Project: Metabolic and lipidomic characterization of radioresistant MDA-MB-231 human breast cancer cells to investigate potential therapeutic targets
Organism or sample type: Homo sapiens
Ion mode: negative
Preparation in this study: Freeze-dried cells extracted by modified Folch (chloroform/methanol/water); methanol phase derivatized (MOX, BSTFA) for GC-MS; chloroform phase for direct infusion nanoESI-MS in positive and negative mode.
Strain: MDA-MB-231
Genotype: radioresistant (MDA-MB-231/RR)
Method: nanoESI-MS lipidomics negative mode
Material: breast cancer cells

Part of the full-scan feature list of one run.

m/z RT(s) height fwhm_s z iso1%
1014.5 57 3.2e3 7 - -
1060.5 57 3.0e3 15 - -
592.2 57 6.2e3 6 - -
600.0 57 4.6e3 17 - -
1067.1 57 4.2e3 2 - -
832.7 57 4.0e3 4 1 83
617.0 57 4.0e3 7 - -
833.6 57 3.9e3 6 - -
579.0 57 3.5e3 4 - -
1061.0 57 3.3e3 7 - -
1041.0 57 3.0e3 3 - -
911.6 57 2.9e3 2 - -
716.5 57 2.8e3 5 - -
623.3 57 2.7e3 8 - -
567.2 57 5.4e3 2 - -
558.1 57 4.0e3 6 - -
844.5 57 3.5e3 4 1 77
630.5 57 3.2e3 4 - -
628.3 57 3.1e3 8 - -
718.6 57 6.4e3 4 - -
551.2 57 3.8e3 5 - -
693.5 57 3.8e3 5 1 65
588.9 57 3.7e3 7 - -
862.6 57 3.5e3 4 - -
757.6 57 3.4e3 8 - -
539.9 57 3.0e3 2 - -
1090.6 57 2.9e3 4 - -
599.2 57 2.9e3 2 - -
775.6 57 5.6e3 4 - -
632.6 57 4.3e3 9 - -
581.2 57 4.1e3 22 - -
592.9 57 3.9e3 9 - -
792.5 57 3.8e3 8 1 55
816.5 57 3.5e3 3 - -
641.7 57 3.4e3 6 - -
534.8 57 6.1e3 1 - -
818.6 57 5.1e3 2 - -
762.3 57 4.2e3 13 - -
806.2 57 3.3e3 2 - -
1061.7 57 3.3e3 2 - -
549.3 57 3.1e3 7 - -
820.4 57 3.1e3 4 - -
1014.7 57 2.8e3 7 - -
832.3 57 2.8e3 4 - -
863.6 57 5.5e3 5 - -
758.1 57 4.8e3 11 - -
607.7 57 4.4e3 3 - -
1040.3 57 4.1e3 2 - -
762.2 57 4.1e3 12 - -
640.0 57 4.0e3 11 1 66
722.6 57 3.5e3 9 - -
601.0 57 3.3e3 6 - -
720.5 57 2.8e3 2 - -
580.3 57 4.9e3 2 - -
750.6 57 4.3e3 3 1 48
549.8 57 3.7e3 6 - -
773.5 57 3.2e3 5 - -
636.9 57 3.2e3 1 - -
631.2 57 2.9e3 1 - -
1086.7 57 2.8e3 8 - -
865.4 57 2.7e3 4 - -
785.2 58 6.3e3 2 - -
577.5 58 4.9e3 3 - -
511.1 58 4.6e3 6 - -
624.3 58 3.8e3 6 1 60
1064.4 58 3.7e3 5 - -
581.1 58 3.3e3 3 - -
591.6 58 2.9e3 2 - -
693.6 58 2.9e3 4 - -
719.6 58 4.4e3 7 - -
721.6 58 3.8e3 7 - -
548.1 58 2.8e3 3 - -
1012.5 58 2.8e3 5 - -
576.0 58 5.7e3 6 - -
587.7 58 5.2e3 3 - -
568.4 58 5.5e3 1 - -
567.0 58 5.5e3 5 - -
613.2 58 5.1e3 7 - -
783.9 58 3.8e3 11 - -
634.9 58 2.8e3 8 - -
1039.0 58 2.7e3 3 - -
616.0 58 6.8e3 1 - -
626.2 58 3.8e3 11 - -
576.6 58 3.7e3 4 - -
749.5 58 3.3e3 2 - -
533.9 58 3.1e3 3 - -
580.0 58 5.0e3 4 - -
550.1 58 4.7e3 13 - -
819.2 58 2.9e3 1 - -
639.3 58 2.9e3 8 - -
719.6 58 3.9e3 4 - -
597.9 58 3.8e3 8 - -
591.7 58 3.5e3 2 - -
745.6 58 3.2e3 6 - -
811.2 58 3.0e3 14 - -
838.5 58 2.8e3 10 - -
1036.5 58 2.8e3 2 - -
588.1 59 5.4e3 7 - -
758.2 59 5.2e3 11 1 76
559.9 59 4.7e3 10 - -
